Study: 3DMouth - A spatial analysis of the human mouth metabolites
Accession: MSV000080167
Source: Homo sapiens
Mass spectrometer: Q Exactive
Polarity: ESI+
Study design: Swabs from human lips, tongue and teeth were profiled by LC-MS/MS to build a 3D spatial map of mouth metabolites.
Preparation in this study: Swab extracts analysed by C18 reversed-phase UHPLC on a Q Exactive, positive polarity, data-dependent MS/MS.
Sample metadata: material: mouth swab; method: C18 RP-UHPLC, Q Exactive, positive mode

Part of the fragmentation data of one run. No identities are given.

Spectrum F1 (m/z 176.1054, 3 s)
strong (>30%): 135.0791 176.1054 134.0712 82.0531
medium (5-30%): 94.0539 108.0697 95.0618 88.0220 83.0617 93.0461 161.0840 120.0568 153.0912 149.0243
weak (<5%): 87.0451

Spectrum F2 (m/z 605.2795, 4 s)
strong (>30%): 155.0703 217.1105 173.0811
medium (5-30%): 111.0454 156.0746 583.3459 250.0040

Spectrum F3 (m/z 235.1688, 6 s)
strong (>30%): 179.1094 88.0228
medium (5-30%): 193.1003 105.0713 173.0832 169.0697

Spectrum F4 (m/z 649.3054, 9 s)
strong (>30%): 155.0723 217.1106
medium (5-30%): 173.0825 111.0454 324.2307 569.7591 255.1494 544.7713 433.2117 436.3029 145.0845 83.0503

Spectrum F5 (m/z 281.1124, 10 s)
strong (>30%): 219.0761 237.0874 89.0602 107.0718
medium (5-30%): 193.1002 231.9034 220.0837 259.8981 236.8814 133.0871 175.0520 208.8858 238.0930 193.0622 149.0727
weak (<5%): 218.8712

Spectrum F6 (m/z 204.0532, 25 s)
strong (>30%): 116.1072 192.9641
medium (5-30%): 128.9508 195.0173 146.9615 177.0068 85.0298 149.0729 84.9612
weak (<5%): 148.0882

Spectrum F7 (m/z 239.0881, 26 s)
strong (>30%): 192.0762 209.1028 89.0602 99.0454 84.9611 149.0728 218.0138 200.9211
medium (5-30%): 228.9153 179.0839 211.9427 233.9252 171.9234 215.9132 188.9274 103.0406 218.9308 219.9357 133.0870 202.9140 185.9029 178.0624 103.0765 217.9558 102.9712 201.9245 144.9987 193.9324 220.9273 224.9411 138.1545 203.9402 107.0505 195.0897 179.0470 130.9834

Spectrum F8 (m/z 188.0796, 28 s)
strong (>30%): 171.0575 188.0832
medium (5-30%): 145.0780 88.0221 99.0446 85.0297 172.0610 126.9569 84.9611 100.0770 155.0720 144.1403 146.9621
weak (<5%): 145.0513 113.9648 128.0717 121.9671 86.0973 144.9677 128.9520 149.0725 111.0455

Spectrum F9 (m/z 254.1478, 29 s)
strong (>30%): 254.1493 209.1063 192.0795 219.1125
medium (5-30%): 193.1001 175.0865 236.1392 213.9225 149.0711 237.1262 103.0768 193.0820 89.0612 232.9300 195.1404 220.1194 250.9404 178.0985
weak (<5%): 81.0708 231.9338 195.1161 84.9607 210.1253 210.1081 83.0867 237.1458 87.0454 230.9096 123.0928

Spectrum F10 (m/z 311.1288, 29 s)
strong (>30%): 311.1291 205.0395
medium (5-30%): 207.0377
weak (<5%): 206.0438

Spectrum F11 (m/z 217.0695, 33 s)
strong (>30%): 217.0733
medium (5-30%): 155.0725 173.0834 200.0464 111.0457
weak (<5%): 129.0565 194.9465 101.0614 83.0506 138.0807 114.0931 89.0613 156.0759 199.0973 174.0845 201.0470 174.0665 127.0771 200.0261 199.9740 188.0968 201.9719 112.0494

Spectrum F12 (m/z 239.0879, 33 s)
strong (>30%): 178.0610 195.0905 149.0706 89.0611
medium (5-30%): 192.0793 84.9610 200.9211 218.9325 103.0403 209.1057 88.0406 195.1255 194.9451 217.9616 133.0873 81.0711 87.0450 95.0870 121.0778 155.9756 233.9242
weak (<5%): 93.0557 171.9238 191.0826 228.9165 203.9135

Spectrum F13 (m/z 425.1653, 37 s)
strong (>30%): 231.0850 217.0694
medium (5-30%): 232.0881
weak (<5%): 218.0730

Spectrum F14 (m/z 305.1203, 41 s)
strong (>30%): 305.1203
medium (5-30%): 253.8797
weak (<5%): 263.9078 289.0439 241.8832 123.0685 155.0722 78.0697 82.8912

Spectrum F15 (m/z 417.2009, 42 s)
strong (>30%): 192.0764 209.1030
medium (5-30%): 193.0805 289.0469
weak (<5%): 155.0715 210.1085

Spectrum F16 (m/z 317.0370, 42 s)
strong (>30%): 289.0407 271.0307
medium (5-30%): 290.0473 216.1263 246.0388 249.0388 317.0414 294.8710 264.0497 299.0276 272.0360 267.8843 102.0927 176.0922
weak (<5%): 231.0273 76.0047 247.3114 123.0930

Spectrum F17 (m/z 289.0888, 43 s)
strong (>30%): 289.0894
medium (5-30%): 267.8876 237.9126
weak (<5%): 187.0597 84.9607 158.1188 140.0702 128.0684 157.0980

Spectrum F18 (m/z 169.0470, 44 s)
strong (>30%): 144.9996 169.0501 111.0822 130.9838 126.0932 89.0725 116.9680 146.9964 145.9999 146.9836
medium (5-30%): 109.0665 111.0457 131.9838 144.9667 132.9790 128.9727 126.9573 125.0617 107.9616 83.0871 121.9518 81.0713 117.9678 139.9836 147.9470 123.9669 118.9642 84.9609
weak (<5%): 107.0864 109.1027 142.0410 103.9410 152.0715 141.0561 127.0962 128.0207

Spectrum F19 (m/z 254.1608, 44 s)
strong (>30%): 192.0766 209.1031
medium (5-30%): 193.0798 149.0708 210.1067 213.9224

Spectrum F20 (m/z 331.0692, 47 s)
strong (>30%): 203.0225 221.0330 331.0688
medium (5-30%): 228.0764 185.0121 142.0410 204.0293 159.0347
weak (<5%): 123.0932

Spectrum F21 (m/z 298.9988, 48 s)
strong (>30%): 263.0222 238.0312
medium (5-30%): 281.0371 281.9777 254.9760 295.0175 236.9650 275.0099 89.0611 238.0064 264.0077 203.0253 252.0090 149.0726 256.9791 221.0357 253.0700
weak (<5%): 148.0642 289.0126 255.9967 154.0865 87.0453

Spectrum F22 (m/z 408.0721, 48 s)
strong (>30%): 263.0222 335.0426 281.0328
medium (5-30%): 238.0266 264.0097 295.0183 122.0850 292.0412 231.0872 366.0820 165.0921
weak (<5%): 280.0284 148.0645 298.9428 336.0548 392.0596

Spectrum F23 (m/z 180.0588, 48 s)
strong (>30%): 180.0588
medium (5-30%): 130.9819 158.9766 174.9848 111.9686 116.9664 129.9802 176.9831 163.0523
weak (<5%): 165.0354 140.1088 139.9839 139.1247 129.9884 121.0663 156.9830 139.9648 128.9880 157.9830 123.0930 159.0145 140.9675 137.0719 123.0429 157.9744 147.0801 150.0274 115.9713 175.9862 93.0712 138.0929 163.0883

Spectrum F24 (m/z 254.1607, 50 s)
strong (>30%): 192.0765 209.1031
medium (5-30%): 193.0804 149.0707 210.1061 213.9221

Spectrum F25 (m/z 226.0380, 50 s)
strong (>30%): 203.0225 192.0765 221.0329
medium (5-30%): 185.0119 209.1030 159.0327 183.0131 142.0393 204.0292 203.9413 149.0709 141.0223 193.0828 177.0431

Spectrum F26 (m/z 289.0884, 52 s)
strong (>30%): 237.9117 203.0257 267.8870 221.0359 158.1192 265.9037 187.0590
medium (5-30%): 84.9610 75.9007

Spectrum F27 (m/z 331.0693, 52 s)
strong (>30%): 203.0225 221.0330
medium (5-30%): 331.0690 185.0120 204.0292 222.0363 159.0349
weak (<5%): 123.0931

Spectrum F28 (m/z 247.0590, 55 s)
strong (>30%): 247.0592 181.0180 124.0886 224.9312 84.9612
medium (5-30%): 182.0198 237.9124 232.0746 203.0241 161.9623 114.0925 192.9133 115.0961 210.9239 238.9182 201.9939 221.0355 90.9490 105.9363 151.9780 171.9829 202.9976 175.0050 102.9715 185.0142 150.1334 103.0401 93.9596

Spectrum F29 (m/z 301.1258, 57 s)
strong (>30%): 102.0917 214.0587
medium (5-30%): 123.1180 215.0642 251.8852 84.9608 83.0144

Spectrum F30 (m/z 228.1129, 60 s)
strong (>30%): 214.0618 208.9588
medium (5-30%): 84.9602 192.9102 200.0426 213.0670 210.9238 188.0810 178.9511
weak (<5%): 206.9648 213.9255

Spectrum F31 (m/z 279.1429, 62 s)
strong (>30%): 88.0761
medium (5-30%): 149.0232 219.0765 192.0768 200.9185 228.9133 218.9324 84.9610 193.0996 256.9127 128.0721 237.0905 274.9230 237.9114 89.0609

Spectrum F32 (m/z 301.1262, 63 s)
strong (>30%): 214.0586
medium (5-30%): 215.0641 283.1303 102.0923 222.8002 138.0564 155.0824 124.8546

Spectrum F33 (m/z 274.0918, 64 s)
strong (>30%): 274.0894 214.0619 257.0643 188.0821
medium (5-30%): 231.0851 217.1051 125.1085
weak (<5%): 84.9608 226.8954 224.9023 258.0703 251.8876 250.9402 252.8761 215.0678 151.0396

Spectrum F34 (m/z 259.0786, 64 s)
strong (>30%): 155.0700 237.9119 253.8858 84.9607
medium (5-30%): 236.9528 197.8924 255.9196 187.0597 111.0455 215.9041 96.0252

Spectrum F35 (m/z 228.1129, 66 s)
strong (>30%): 214.0620 208.9586 213.0666
medium (5-30%): 192.9109 210.9216 84.9611 187.0871 188.0807 102.9713 213.9252 155.9765 202.9181 129.0553
weak (<5%): 120.9820 175.0743 87.0453

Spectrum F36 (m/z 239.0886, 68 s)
strong (>30%): 194.9436 217.9592 177.0656 89.0611 200.9214 165.0680 84.9611
medium (5-30%): 194.0951 218.9310 193.0989 103.0765 125.0164 133.0873 191.0834 228.9159 95.0869 195.1252 212.9555 189.8974 130.8291 105.0711 152.1917

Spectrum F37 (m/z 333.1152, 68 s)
strong (>30%): 333.1151
medium (5-30%): 140.0701
weak (<5%): 140.0601 234.1875

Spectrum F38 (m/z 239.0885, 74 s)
strong (>30%): 217.9597 194.9437 89.0602 194.0954 84.9612 200.9219 177.0679 125.0168 218.9320
medium (5-30%): 193.0995 228.9168 103.0765 133.0875 191.0838 155.9755 114.0928 216.9655 90.0923 192.9514 87.0449 212.8640 95.0865 234.9636

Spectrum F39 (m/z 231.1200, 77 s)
strong (>30%): 231.1235
medium (5-30%): 214.0622 208.9588
weak (<5%): 84.9602 210.9243 171.0676 192.9129 174.1294 102.9715 226.9679 87.0451 194.9437 188.0810 222.9479 158.9283 169.0509 111.0452

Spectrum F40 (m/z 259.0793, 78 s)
strong (>30%): 259.0826
medium (5-30%): 155.0702 237.9116 253.8837
weak (<5%): 173.0823 215.9037 244.0739 236.9503 235.0426 217.0319 84.9607 255.9224 87.0453 138.0029 111.0450 220.2096 114.0927 132.1370 82.9056 124.0218
